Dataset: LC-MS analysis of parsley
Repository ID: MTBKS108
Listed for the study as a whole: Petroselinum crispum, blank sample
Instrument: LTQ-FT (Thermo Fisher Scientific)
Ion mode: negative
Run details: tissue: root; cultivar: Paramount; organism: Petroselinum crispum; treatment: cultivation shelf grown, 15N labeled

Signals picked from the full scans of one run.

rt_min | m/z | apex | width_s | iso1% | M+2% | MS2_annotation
12.15 | 227.077 | 2.1e5 | 5 | - | - |
12.15 | 427.122 | 1.1e5 | 14 | - | - |
12.15 | 147.043 | 8.4e4 | 7 | - | - |
12.18 | 279.049 | 3.3e5 | 20 | 6 | - |
12.18 | 537.167 | 1.6e5 | 16 | 20 | - |
12.18 | 491.175 | 1.3e5 | 21 | 19 | - |
12.18 | 489.159 | 1.0e5 | 13 | 17 | - |
12.21 | 181.071 | 1.8e5 | 7 | - | - |
12.21 | 461.128 | 9.7e4 | 16 | 11 | - |
12.21 | 517.141 | 9.2e4 | 19 | 21 | - |
12.24 | 329.135 | 1.0e6 | 20 | 13 | 2 |
12.24 | 227.077 | 7.3e5 | 18 | 7 | 2 |
12.27 | 181.072 | 2.0e5 | 18 | - | - |
12.27 | 409.156 | 1.9e5 | 15 | 18 | - |
12.31 | 503.174 | 8.5e4 | 14 | - | - |
12.34 | 271.067 | 4.1e5 | 18 | 7 | - |
12.34 | 419.140 | 2.4e5 | 20 | - | - |
12.34 | 181.071 | 2.3e5 | 17 | 9 | - |
12.37 | 389.130 | 1.3e5 | 15 | 17 | - |
12.37 | 491.188 | 1.1e5 | 15 | 17 | - |
12.39 | 651.212 | 5.3e5 | 13 | 29 | 6 |
12.42 | 651.224 | 7.6e5 | 11 | 21 | 5 |
12.42 | 601.138 | 5.5e5 | 14 | 20 | 6 |
12.42 | 893.299 | 1.2e5 | 9 | 30 | - |
12.45 | 549.167 | 4.9e6 | 11 | 17 | 3 |
12.45 | 1053.337 | 1.6e6 | 9 | 38 | 13 |
12.45 | 593.157 | 1.2e6 | 13 | 21 | 4 |
12.45 | 1105.308 | 3.8e5 | 14 | 41 | 14 |
12.45 | 347.119 | 3.8e5 | 20 | 11 | 2 |
12.45 | 503.162 | 3.7e5 | 12 | 22 | - |
12.45 | 1155.398 | 2.4e5 | 11 | 55 | 20 |
12.45 | 1007.331 | 2.3e5 | 9 | 45 | 16 |
12.45 | 1052.330 | 2.2e5 | 8 | 71 | - |
12.45 | 1056.318 | 1.7e5 | 9 | 73 | - |
12.45 | 891.283 | 1.2e5 | 11 | 33 | - |
12.45 | 539.139 | 1.1e5 | 13 | - | - |
12.45 | 225.062 | 9.0e4 | 12 | - | - |
12.45 | 245.064 | 7.8e4 | 8 | - | - |
12.45 | 387.114 | 7.4e4 | 21 | - | - |
12.45 | 562.076 | 7.0e4 | 32 | - | - |
12.48 | 1097.327 | 1.7e5 | 11 | 45 | 20 |
12.48 | 804.230 | 1.5e5 | 9 | 57 | - |
12.48 | 1304.415 | 1.0e5 | 9 | 122 | - |
12.48 | 699.220 | 9.3e4 | 13 | 17 | - |
12.48 | 1308.404 | 8.0e4 | 9 | 101 | - |
12.52 | 741.230 | 2.8e5 | 15 | 29 | - |
12.52 | 727.215 | 1.3e5 | 16 | 24 | - |
12.52 | 689.191 | 7.7e4 | 9 | - | - |
12.52 | 1245.404 | 7.4e4 | 9 | 53 | - |
12.55 | 1071.324 | 2.6e6 | 9 | 40 | 13 |
12.55 | 669.209 | 1.4e6 | 13 | 20 | 5 |
12.55 | 1173.381 | 2.2e5 | 9 | 45 | - |
12.55 | 909.272 | 1.3e5 | 9 | 26 | - |
12.55 | 566.158 | 7.8e4 | 13 | 43 | - |
12.55 | 227.077 | 7.7e4 | 13 | - | - |
12.58 | 567.154 | 1.0e7 | 11 | 16 | 3 |
12.58 | 1173.275 | 2.1e5 | 9 | 42 | 16 |
12.58 | 407.117 | 1.2e5 | 9 | - | - |
12.58 | 243.049 | 1.1e5 | 9 | - | - |
12.58 | 711.220 | 9.1e4 | 21 | 24 | - |
12.61 | 669.103 | 3.2e5 | 13 | 19 | 3 |
12.61 | 245.065 | 2.6e5 | 12 | 6 | - |
12.63 | 911.289 | 1.0e5 | 15 | 30 | 11 |
12.70 | 407.117 | 3.6e5 | 11 | 10 | 2 |
12.74 | 1253.412 | 9.9e4 | 12 | 41 | 15 |
12.78 | 375.091 | 1.2e5 | 8 | - | - |
12.81 | 909.272 | 1.7e5 | 8 | 36 | - |
12.81 | 507.050 | 1.5e5 | 8 | 13 | - |
12.81 | 781.203 | 1.3e5 | 8 | - | - |
12.81 | 439.076 | 9.0e4 | 8 | - | - |
12.81 | 439.086 | 7.2e4 | 8 | - | - |
12.84 | 507.157 | 2.9e5 | 12 | 15 | 4 |
12.84 | 619.212 | 2.1e5 | 8 | 24 | - |
12.84 | 431.105 | 2.0e5 | 60 | - | - |
12.84 | 891.284 | 1.6e5 | 8 | 35 | - |
12.84 | 609.189 | 1.5e5 | 8 | 17 | - |
12.84 | 961.329 | 8.6e4 | 6 | 22 | - |
12.84 | 535.152 | 7.7e4 | 20 | 22 | - |
12.87 | 747.216 | 6.4e6 | 10 | 21 | 5 |
12.87 | 1089.336 | 5.0e5 | 8 | 41 | 13 |
12.91 | 477.147 | 1.6e5 | 15 | 23 | - |
12.94 | 729.210 | 9.0e4 | 7 | - | - |
12.97 | 405.101 | 1.6e7 | 22 | 10 | 2 |
13.00 | 404.105 | 1.3e5 | 20 | 19 | 10 |
13.03 | 843.105 | 7.4e4 | 49 | - | - |
13.07 | 387.114 | 6.1e6 | 26 | 9 | 2 |
13.07 | 405.106 | 1.0e5 | 20 | 13 | - |
13.10 | 341.109 | 8.5e5 | 26 | 11 | 2 |
13.14 | 729.230 | 1.4e7 | 28 | 25 | 5 |
13.14 | 683.225 | 1.1e6 | 28 | 25 | - |
13.14 | 1025.343 | 3.6e5 | 28 | 40 | 17 |
13.21 | 1071.349 | 6.4e5 | 26 | 37 | 13 |
13.21 | 1367.464 | 8.9e4 | 26 | 53 | 28 |
13.28 | 1074.329 | 9.7e4 | 21 | 73 | - |
13.31 | 845.279 | 1.5e5 | 13 | 38 | 11 |
13.34 | 551.183 | 2.1e6 | 13 | 16 | 3 |
13.34 | 891.283 | 1.8e6 | 11 | 30 | 6 |
13.34 | 549.167 | 1.8e6 | 15 | 17 | 2 |
13.34 | 567.155 | 5.5e5 | 13 | 17 | - |
13.34 | 909.272 | 3.1e5 | 13 | 26 | 9 |
13.34 | 503.162 | 1.1e5 | 13 | 24 | - |
13.34 | 1187.398 | 9.7e4 | 11 | 41 | 17 |
13.34 | 1233.403 | 8.1e4 | 11 | 55 | - |
13.34 | 209.067 | 7.4e4 | 17 | - | - |
13.37 | 713.236 | 4.9e5 | 11 | 28 | 7 |
13.37 | 1053.339 | 4.6e5 | 9 | 39 | 26 |
13.37 | 711.221 | 1.1e5 | 13 | 27 | 18 |
13.37 | 209.066 | 9.3e4 | 13 | - | - |
13.37 | 593.157 | 8.6e4 | 15 | 24 | - |
13.40 | 1199.398 | 1.5e5 | 9 | 46 | 21 |
13.40 | 893.303 | 1.3e5 | 15 | 49 | 16 |
13.40 | 1217.408 | 9.4e4 | 11 | 46 | 14 |
13.43 | 695.225 | 1.1e6 | 11 | 25 | 5 |
13.43 | 1037.343 | 3.1e5 | 11 | 41 | 12 |
13.43 | 401.130 | 1.2e5 | 11 | 16 | - |
13.46 | 383.119 | 6.2e5 | 10 | 13 | - |
13.46 | 191.056 | 1.5e5 | 9 | 12 | - |
13.49 | 533.172 | 6.5e6 | 13 | 18 | 2 |
13.49 | 875.289 | 4.6e5 | 15 | 34 | 11 |
13.49 | 191.056 | 1.3e5 | 7 | 13 | - |
13.49 | 605.157 | 1.2e5 | 13 | 20 | - |
13.49 | 665.215 | 9.6e4 | 10 | 27 | 9 |
13.53 | 415.109 | 3.4e5 | 16 | 16 | 3 |
13.53 | 781.204 | 1.0e5 | 32 | 30 | - |
13.56 | 447.136 | 1.3e5 | 14 | 18 | - |
13.56 | 371.119 | 7.6e4 | 12 | 15 | - |
13.60 | 521.172 | 8.8e5 | 13 | 17 | 3 |
13.60 | 439.076 | 1.3e5 | 26 | 13 | - |
13.63 | 403.109 | 7.3e4 | 13 | 15 | - |
13.66 | 489.172 | 1.3e5 | 17 | 20 | - |
13.66 | 813.192 | 7.4e4 | 13 | 34 | - |
13.66 | 831.289 | 7.2e4 | 34 | 35 | 24 |
13.70 | 491.162 | 1.4e5 | 9 | 13 | - |
13.70 | 547.152 | 1.2e5 | 11 | 20 | - |
13.70 | 439.086 | 8.6e4 | 26 | - | - |
13.77 | 551.182 | 6.0e6 | 8 | 18 | 3 |
13.77 | 209.067 | 4.6e5 | 8 | - | - |
13.77 | 433.120 | 2.6e5 | 8 | - | - |
13.77 | 893.300 | 2.6e5 | 8 | 29 | - |
13.77 | 799.213 | 1.2e5 | 6 | - | - |
13.77 | 609.189 | 1.1e5 | 13 | 27 | - |
13.77 | 565.162 | 8.5e4 | 8 | - | - |
13.81 | 419.140 | 1.5e6 | 6 | - | - |
13.81 | 713.235 | 1.2e6 | 8 | 23 | - |
13.81 | 401.094 | 9.5e5 | 8 | 11 | - |
13.81 | 389.130 | 1.2e5 | 6 | - | - |
13.81 | 1055.355 | 9.0e4 | 6 | 38 | - |
13.84 | 385.098 | 4.6e5 | 7 | - | - |
13.84 | 637.183 | 4.4e5 | 7 | 19 | - |
13.84 | 679.193 | 2.4e5 | 7 | 25 | - |
13.87 | 619.172 | 6.0e5 | 9 | 22 | 4 |
13.87 | 767.235 | 2.4e5 | 7 | - | - |
13.87 | 337.078 | 2.1e5 | 8 | - | - |
13.87 | 605.193 | 2.0e5 | 7 | - | - |
13.87 | 605.183 | 1.8e5 | 16 | 19 | 47 |
13.87 | 795.204 | 1.6e5 | 5 | 29 | - |
13.87 | 643.172 | 1.5e5 | 9 | - | - |
13.87 | 883.246 | 1.2e5 | 8 | 34 | - |
13.87 | 325.041 | 1.2e5 | 9 | - | - |
13.87 | 819.204 | 1.2e5 | 8 | 34 | - |
13.87 | 907.247 | 9.9e4 | 8 | 42 | - |
13.87 | 601.152 | 9.8e4 | 8 | 21 | - |
13.87 | 351.057 | 9.8e4 | 5 | - | - |
13.87 | 869.267 | 8.0e4 | 5 | - | - |
13.90 | 439.099 | 4.3e5 | 8 | 15 | - |
13.90 | 527.141 | 2.5e5 | 8 | 19 | - |
13.90 | 309.046 | 2.4e5 | 8 | 12 | - |
13.90 | 617.127 | 1.9e5 | 10 | 17 | 11 |
13.90 | 691.183 | 1.7e5 | 8 | 28 | - |
13.90 | 603.141 | 1.5e5 | 8 | 23 | - |
13.90 | 573.142 | 8.4e4 | 8 | - | - |
13.90 | 267.036 | 8.4e4 | 10 | - | - |
13.93 | 559.151 | 4.9e5 | 8 | 21 | 3 |
13.93 | 647.193 | 3.3e5 | 8 | 19 | 5 |
13.93 | 811.236 | 9.9e4 | 10 | 33 | 27 |
13.93 | 397.088 | 9.2e4 | 10 | 14 | - |
13.93 | 561.131 | 7.7e4 | 12 | 22 | - |
13.96 | 517.141 | 9.7e5 | 8 | 16 | 2 |
13.96 | 725.235 | 3.5e5 | 11 | 27 | 7 |
13.96 | 767.246 | 2.3e5 | 8 | - | - |
13.96 | 383.119 | 1.2e5 | 12 | - | - |
14.04 | 321.072 | 9.9e4 | 11 | 13 | - |
14.11 | 475.130 | 1.1e6 | 22 | 14 | 2 |
14.18 | 387.114 | 1.8e5 | 24 | 12 | 3 |
14.29 | 545.135 | 1.7e6 | 18 | 16 | 3 |
14.29 | 407.046 | 5.2e5 | 14 | 11 | 2 |
14.29 | 203.020 | 1.3e5 | 18 | 7 | - |
14.29 | 203.019 | 1.2e5 | 16 | 8 | - |
14.29 | 445.003 | 7.2e4 | 14 | 12 | 6 |
14.29 | 787.119 | 7.1e4 | 14 | 30 | 6 |
14.44 | 403.015 | 1.5e5 | 10 | 16 | - |
14.48 | 198.988 | 1.9e5 | 17 | 11 | - |
14.51 | 198.988 | 2.1e5 | 23 | 10 | - |
14.51 | 779.055 | 1.2e5 | 15 | 27 | 5 |
14.51 | 436.940 | 9.5e4 | 15 | 14 | 8 |
14.51 | 569.136 | 7.2e4 | 15 | 24 | - |
14.54 | 541.104 | 2.3e6 | 19 | 16 | 2 |
14.54 | 398.984 | 3.3e5 | 17 | 13 | 2 |
14.54 | 198.989 | 2.2e5 | 8 | 9 | 2 |
14.65 | 428.971 | 7.1e4 | 18 | 13 | 8 |
14.76 | 391.015 | 4.4e5 | 22 | 12 | 3 |
14.76 | 198.989 | 1.4e5 | 13 | - | - |
14.80 | 191.019 | 2.3e5 | 7 | - | - |
14.83 | 533.135 | 4.3e5 | 59 | - | - |
14.91 | 191.020 | 3.1e5 | 9 | 7 | 3 |
14.94 | 191.020 | 3.5e5 | 31 | 6 | 3 |
14.98 | 191.019 | 3.6e5 | 31 | 6 | 3 |
15.01 | 383.046 | 2.5e5 | 31 | 13 | 4 |
15.05 | 191.020 | 2.7e5 | 9 | 8 | 4 |
15.05 | 534.139 | 8.3e4 | 57 | - | - |
15.24 | 421.002 | 1.7e5 | 55 | 12 | - |
15.28 | 763.118 | 8.1e4 | 55 | - | - |
15.39 | 191.020 | 1.6e5 | 19 | - | - |
16.34 | 475.130 | 3.6e5 | 75 | - | - |
17.47 | 471.148 | 2.2e5 | 60 | - | - |
19.54 | 387.114 | 1.5e5 | 125 | - | - |
19.93 | 385.135 | 2.7e5 | 79 | - | - |
20.09 | 619.172 | 1.8e5 | 7 | 21 | - |
20.13 | 501.094 | 1.6e5 | 9 | 18 | - |
20.13 | 811.199 | 1.3e5 | 7 | 33 | - |
20.13 | 861.107 | 9.2e4 | 7 | 26 | - |
20.17 | 191.019 | 2.7e5 | 7 | 7 | - |
20.17 | 191.019 | 2.4e5 | 16 | 8 | - |
20.17 | 619.136 | 1.1e5 | 9 | 30 | - |
20.20 | 383.046 | 2.4e5 | 11 | 12 | 3 |
20.20 | 513.099 | 1.1e5 | 9 | 23 | - |
20.20 | 627.984 | 8.8e4 | 16 | 51 | 12 |
20.24 | 191.019 | 2.4e5 | 9 | 8 | - |
20.71 | 469.156 | 1.7e5 | 18 | 16 | 2 |
20.79 | 617.126 | 1.7e5 | 14 | 18 | 7 |
20.82 | 385.135 | 1.6e6 | 37 | 10 | 1 |
20.82 | 339.130 | 2.5e5 | 37 | 11 | 2 |
20.97 | 767.246 | 1.4e5 | 12 | 27 | 9 |
21.00 | 723.255 | 9.6e5 | 16 | 24 | 5 |
21.00 | 383.119 | 5.5e5 | 16 | 11 | 2 |
21.06 | 513.159 | 1.1e5 | 14 | 18 | - |
21.10 | 253.093 | 9.5e4 | 11 | 7 | - |
21.14 | 469.169 | 2.9e6 | 24 | 15 | 1 |
21.14 | 337.127 | 1.7e5 | 17 | 12 | - |
21.14 | 471.149 | 1.2e5 | 26 | 15 | - |
21.17 | 259.072 | 8.1e4 | 15 | 10 | - |
21.21 | 253.093 | 1.1e5 | 20 | 8 | - |
21.32 | 539.125 | 6.7e5 | 29 | 18 | 2 |
22.65 | 457.156 | 7.7e4 | 57 | 18 | 2 |
23.68 | 415.145 | 2.2e5 | 13 | 11 | 2 |
23.68 | 487.167 | 1.2e5 | 13 | 15 | 3 |
24.63 | 541.097 | 2.3e5 | 28 | 14 | 8 |
24.66 | 477.125 | 1.1e5 | 26 | 18 | 2 |
24.70 | 483.079 | 2.5e5 | 22 | 14 | 8 |
24.84 | 817.262 | 1.4e5 | 19 | 35 | 11 |
24.91 | 385.135 | 9.5e6 | 14 | 11 | 1 |
24.91 | 339.129 | 1.8e6 | 14 | 10 | 1 |
24.91 | 725.272 | 3.7e5 | 13 | 28 | 8 |
24.91 | 469.169 | 1.1e5 | 17 | 21 | - |
24.91 | 402.125 | 9.5e4 | 17 | 16 | 9 |
24.91 | 473.151 | 7.9e4 | 17 | 16 | - |
24.91 | 1077.411 | 7.2e4 | 8 | 76 | - |
24.94 | 455.141 | 4.2e5 | 15 | 16 | 2 |
25.37 | 397.135 | 2.7e5 | 30 | 13 | 1 |
25.92 | 483.079 | 2.9e5 | 12 | 14 | 7 |
25.96 | 385.135 | 1.6e5 | 14 | 14 | 2 |
26.11 | 541.097 | 4.2e5 | 11 | 15 | 8 |
26.11 | 540.100 | 7.5e4 | 11 | - | - |
26.23 | 397.135 | 3.4e5 | 11 | 12 | 2 |
26.26 | 477.124 | 2.2e5 | 12 | 17 | 2 |
27.20 | 455.140 | 2.0e5 | 21 | 15 | 2 |
27.53 | 469.120 | 3.8e5 | 18 | 13 | 2 |
27.65 | 823.272 | 9.4e4 | 16 | 34 | 10 |
27.68 | 471.172 | 1.7e5 | 18 | - | - |
27.72 | 399.150 | 2.1e6 | 16 | 11 | 1 |
27.72 | 353.145 | 3.3e5 | 16 | 13 | 1 |
27.76 | 647.240 | 2.3e5 | 12 | 23 | 6 |
27.76 | 809.293 | 1.1e5 | 12 | 33 | 9 |
27.80 | 455.140 | 1.3e5 | 12 | 16 | - |
28.04 | 423.060 | 2.0e5 | 20 | 14 | 4 |
28.11 | 399.150 | 3.7e6 | 13 | 10 | 1 |
28.11 | 353.145 | 5.9e5 | 13 | 11 | 2 |
28.11 | 471.172 | 2.6e5 | 15 | 17 | 2 |
28.11 | 416.141 | 1.0e5 | 17 | 17 | 7 |
28.11 | 483.185 | 7.1e4 | 13 | 26 | 15 |
28.14 | 469.120 | 2.0e5 | 13 | 16 | 2 |
28.14 | 823.272 | 1.1e5 | 10 | 35 | 9 |
28.33 | 347.098 | 1.4e5 | 17 | 13 | 2 |
28.50 | 479.141 | 1.0e5 | 20 | 19 | - |
28.58 | 727.229 | 2.0e5 | 18 | 28 | 6 |
28.58 | 293.088 | 1.3e5 | 10 | - | - |
28.62 | 249.098 | 9.4e4 | 15 | 10 | 2 |
28.66 | 587.182 | 1.5e6 | 15 | 22 | 3 |
28.83 | 423.060 | 1.2e5 | 15 | 14 | 4 |
29.11 | 587.182 | 1.2e6 | 12 | 21 | 3 |
29.11 | 727.229 | 2.7e5 | 12 | 26 | 6 |
29.11 | 479.141 | 1.2e5 | 12 | 18 | 2 |
29.11 | 293.088 | 1.1e5 | 7 | - | - |
29.11 | 249.098 | 8.5e4 | 12 | 9 | - |
29.16 | 647.240 | 1.5e5 | 12 | 24 | 5 |
29.20 | 399.151 | 7.9e4 | 17 | 13 | - |
29.73 | 477.124 | 3.8e5 | 15 | 16 | 2 |
29.73 | 431.119 | 2.3e5 | 15 | 15 | 2 |
29.77 | 651.226 | 1.7e5 | 20 | 25 | 5 |
29.89 | 219.100 | 8.4e4 | 17 | 7 | - |
29.93 | 439.208 | 1.8e5 | 15 | 15 | 1 |
30.14 | 477.124 | 4.3e5 | 12 | 16 | 2 |
30.14 | 431.119 | 2.7e5 | 14 | 15 | 2 |
30.14 | 863.246 | 7.1e4 | 12 | 35 | 12 |
30.33 | 475.145 | 8.9e4 | 17 | 19 | 2 |
30.57 | 659.182 | 1.7e5 | 12 | 26 | 6 |
30.61 | 375.093 | 3.4e5 | 17 | - | - |
30.61 | 741.245 | 1.2e5 | 12 | 30 | 8 |
30.73 | 475.145 | 7.1e4 | 15 | 20 | - |
30.93 | 411.150 | 6.5e5 | 17 | 13 | 1 |
30.93 | 741.245 | 1.5e5 | 12 | 31 | 6 |
30.93 | 461.130 | 7.8e4 | 17 | 20 | - |
30.97 | 375.093 | 4.1e5 | 14 | 11 | 1 |
30.97 | 659.182 | 2.5e5 | 12 | 26 | 5 |
30.97 | 329.088 | 1.8e5 | 14 | 14 | 2 |
31.05 | 473.187 | 7.4e4 | 14 | 18 | - |
31.21 | 483.135 | 8.8e4 | 15 | 17 | 3 |
31.25 | 461.130 | 8.6e4 | 15 | 17 | 1 |
31.62 | 563.125 | 2.0e5 | 15 | 20 | 3 |
31.75 | 485.006 | 1.3e5 | 28 | 15 | 7 |
31.84 | 445.135 | 8.3e4 | 15 | 19 | - |
31.96 | 563.125 | 1.1e5 | 15 | - | - |
32.30 | 501.125 | 9.5e4 | 15 | 19 | 2 |
32.47 | 485.006 | 8.9e4 | 20 | 15 | 8 |
32.63 | 423.150 | 2.1e5 | 30 | 17 | 2 |
32.87 | 507.135 | 2.0e5 | 14 | 21 | 2 |
33.07 | 467.050 | 1.0e5 | 17 | 17 | 4 |
33.19 | 507.135 | 2.4e5 | 15 | 18 | 3 |
33.19 | 461.130 | 1.1e5 | 15 | 18 | 2 |
33.31 | 591.193 | 1.4e5 | 27 | 26 | 4 |
33.43 | 477.101 | 2.1e5 | 17 | 17 | 2 |
33.74 | 383.102 | 1.1e5 | 30 | 13 | 5 |
33.78 | 415.101 | 6.6e5 | 15 | 14 | 1 |
34.05 | 519.135 | 3.2e5 | 12 | 18 | 2 |
34.13 | 861.244 | 8.5e4 | 28 | 36 | 12 |
34.17 | 445.135 | 1.3e6 | 28 | 15 | 1 |
34.17 | 891.276 | 1.9e5 | 14 | 36 | 11 |
34.24 | 813.303 | 1.3e5 | 21 | 33 | 9 |
34.32 | 413.166 | 4.2e5 | 15 | 14 | 2 |
34.32 | 367.161 | 7.5e4 | 15 | 13 | - |
34.39 | 565.177 | 4.4e5 | 16 | 22 | 3 |
34.42 | 417.140 | 7.8e4 | 14 | 19 | - |
34.58 | 663.213 | 6.6e5 | 23 | 24 | 4 |
34.70 | 299.077 | 2.9e5 | 30 | - | - |
34.89 | 417.103 | 7.3e5 | 14 | 14 | 2 |
34.89 | 623.219 | 9.5e4 | 18 | 24 | 4 |
34.89 | 323.135 | 9.3e4 | 18 | 11 | - |
34.89 | 717.188 | 7.2e4 | 14 | 30 | 7 |
34.93 | 599.161 | 2.4e5 | 27 | 24 | 5 |
34.97 | 593.209 | 7.4e4 | 27 | 26 | - |
35.23 | 665.229 | 2.5e6 | 23 | 25 | 5 |
35.58 | 425.166 | 4.7e5 | 18 | 15 | 2 |
35.58 | 379.161 | 8.3e4 | 16 | 15 | - |
35.62 | 663.213 | 5.6e5 | 21 | 25 | - |
35.62 | 461.166 | 8.0e4 | 18 | 17 | - |
36.07 | 483.208 | 5.0e5 | 34 | 18 | 2 |
36.07 | 941.351 | 7.9e4 | 23 | 37 | 17 |
36.11 | 457.135 | 7.0e5 | 27 | 16 | 1 | C14H26N4O11P-
36.11 | 783.235 | 8.9e4 | 21 | 37 | 8 |
36.19 | 651.192 | 2.9e5 | 16 | 28 | 5 |
36.19 | 371.098 | 2.7e5 | 28 | 14 | - |
36.19 | 325.093 | 2.7e5 | 23 | 13 | 1 |
36.22 | 609.146 | 9.3e4 | 18 | 28 | 5 |
36.22 | 809.308 | 9.1e4 | 25 | 37 | 10 |
36.30 | 749.214 | 1.4e5 | 21 | 29 | - |
36.34 | 663.213 | 2.0e5 | 18 | 26 | 6 |
36.65 | 685.161 | 1.1e5 | 16 | 31 | 7 |
36.76 | 661.198 | 7.6e4 | 21 | 26 | - |
36.84 | 751.229 | 5.0e5 | 21 | 27 | 6 |
36.92 | 593.150 | 7.8e5 | 18 | 28 | 3 |
36.95 | 603.193 | 7.2e4 | 23 | 25 | 5 |
37.10 | 507.208 | 8.2e4 | 52 | 23 | - |
37.22 | 519.172 | 1.3e5 | 20 | 20 | 3 |
37.29 | 401.145 | 2.8e5 | 18 | 16 | 1 |
37.32 | 447.150 | 1.4e6 | 18 | 16 | 1 |
37.32 | 763.248 | 1.7e5 | 16 | 32 | 7 |
37.36 | 565.250 | 1.2e5 | 13 | 21 | 4 |
37.44 | 749.214 | 3.1e5 | 20 | 28 | - |
37.48 | 517.156 | 1.7e5 | 24 | 22 | 4 |
37.66 | 459.151 | 2.1e5 | 21 | 20 | 2 |
37.66 | 361.096 | 1.9e5 | 16 | 13 | 3 |
37.66 | 559.167 | 1.1e5 | 23 | 23 | - |
37.66 | 563.235 | 7.4e4 | 16 | 26 | 3 |
37.70 | 515.141 | 9.5e4 | 25 | 25 | 2 |
37.74 | 583.202 | 1.4e6 | 19 | 25 | 3 |
37.82 | 771.198 | 1.8e5 | 14 | 31 | 7 |
37.86 | 741.245 | 2.4e5 | 14 | 29 | 6 |
37.94 | 799.230 | 8.9e4 | 23 | 31 | 10 |
38.16 | 425.124 | 1.5e5 | 14 | 16 | - |
38.24 | 503.177 | 4.5e5 | 19 | 20 | 2 |
38.24 | 551.177 | 2.6e5 | 42 | 23 | 2 |
38.55 | 501.161 | 2.6e5 | 18 | 21 | 2 |
38.59 | 377.182 | 8.0e4 | 16 | 14 | - |
38.67 | 371.098 | 7.5e4 | 23 | 15 | - |
38.71 | 431.192 | 8.4e4 | 17 | 18 | - |
38.91 | 507.208 | 1.2e5 | 21 | 22 | 2 |
38.95 | 531.135 | 2.6e5 | 28 | 22 | 3 |
38.99 | 479.117 | 9.8e4 | 17 | 18 | 3 |
39.03 | 695.146 | 9.9e4 | 17 | 29 | 9 |
39.45 | 695.218 | 2.1e6 | 21 | 31 | 5 |
